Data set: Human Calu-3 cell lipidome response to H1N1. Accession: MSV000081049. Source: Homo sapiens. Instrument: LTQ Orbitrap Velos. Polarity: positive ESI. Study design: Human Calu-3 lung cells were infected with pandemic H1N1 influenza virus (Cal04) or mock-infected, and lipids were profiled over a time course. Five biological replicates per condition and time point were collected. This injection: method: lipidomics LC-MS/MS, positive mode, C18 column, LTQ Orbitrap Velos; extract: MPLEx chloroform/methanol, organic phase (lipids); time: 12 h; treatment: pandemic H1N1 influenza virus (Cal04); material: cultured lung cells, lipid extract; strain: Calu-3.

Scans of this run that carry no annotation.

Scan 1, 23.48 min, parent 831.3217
<peaks>
128.9711=5
184.0705=100
185.0737=12
242.7633=4
337.0165=8
469.0934=10
509.1203=6
515.4600=6
525.1547=31
526.1537=6
581.2201=8
</peaks>

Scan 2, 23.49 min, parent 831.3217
<peaks>
464.3063=69
480.3757=97
632.5795=96
637.3147=88
703.0850=63
807.1744=97
819.4807=92
822.3347=100
</peaks>

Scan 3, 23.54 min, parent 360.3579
<peaks>
91.0531=9
119.0840=11
240.2651=3
268.2961=16
360.3577=100
</peaks>

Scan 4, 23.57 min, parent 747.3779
<peaks>
184.0067=100
224.0221=4
311.3273=25
353.1046=11
406.1414=13
435.1219=12
463.2409=6
464.3590=11
465.3408=16
526.3521=16
565.2528=8
581.4414=12
649.6882=20
657.6949=13
659.4004=6
661.5808=11
666.5294=14
691.1360=18
692.4465=12
703.3977=13
711.7889=25
720.4585=19
728.6556=14
741.3167=14
</peaks>

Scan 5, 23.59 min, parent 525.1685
<peaks>
141.0686=4
159.0790=2
169.0744=2
227.0446=4
239.0444=24
240.0478=3
283.1067=3
295.1068=3
337.0204=11
393.0830=4
413.0511=9
414.0545=2
469.1130=66
470.1160=15
525.1743=100
</peaks>

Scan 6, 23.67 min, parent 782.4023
<peaks>
124.9993=4
133.0837=5
140.9610=3
146.9795=14
154.9643=3
184.0706=100
235.9122=4
266.8139=3
430.3873=3
451.1844=3
509.1183=4
517.6844=3
525.1569=12
534.4217=4
577.5128=5
599.4974=6
700.2128=6
</peaks>

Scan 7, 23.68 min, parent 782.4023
<peaks>
150.9617=5
284.3477=9
359.3426=19
421.4641=16
544.3311=22
564.1850=22
599.6538=59
610.3999=36
617.7344=44
640.3962=39
654.3267=33
659.1038=21
660.6188=55
664.4801=29
700.1484=47
706.5078=26
712.6337=16
722.4912=31
723.8076=100
738.2162=20
739.4249=20
765.0049=39
766.2113=27
</peaks>

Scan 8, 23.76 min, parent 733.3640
<peaks>
184.0440=100
184.9626=6
237.2504=3
265.1617=6
283.2048=3
329.8261=3
349.2954=4
463.5431=7
504.5972=3
519.7167=3
547.6826=10
554.4130=3
598.6025=5
603.4265=3
616.6033=5
620.1501=3
637.8531=5
653.3744=4
670.8511=6
671.9119=3
673.6625=8
675.4528=12
688.7607=2
701.3857=4
703.2106=3
715.3718=37
716.3630=7
719.2826=4
</peaks>

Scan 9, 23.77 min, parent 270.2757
<peaks>
158.1518=24
229.9204=3
239.9157=1
270.2756=100
</peaks>

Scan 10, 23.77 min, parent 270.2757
<peaks>
158.1306=100
159.1308=2
179.1406=2
200.1650=2
228.1750=5
252.2231=21
253.2344=8
</peaks>

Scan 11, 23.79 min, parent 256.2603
<peaks>
60.0641=29
74.0836=2
96.9297=3
113.1288=6
115.0373=4
116.0835=3
126.1596=3
138.0644=4
144.0399=5
154.0953=4
156.0349=4
170.9301=4
172.0669=3
181.1453=3
185.1397=3
200.1809=7
210.1422=14
211.9147=10
214.2153=8
215.0415=4
221.2752=7
237.2745=2
238.1894=100
239.2026=19
</peaks>

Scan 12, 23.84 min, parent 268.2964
<peaks>
115.1188=5
123.0146=5
129.1075=4
138.1326=5
144.0137=6
155.1954=6
164.0781=4
167.1333=5
169.1151=8
170.0244=4
181.1424=7
195.2372=4
204.0923=2
207.1330=4
210.2013=6
211.1399=10
224.1363=3
225.1961=5
232.2147=19
233.2712=4
236.2192=7
251.2539=100
</peaks>
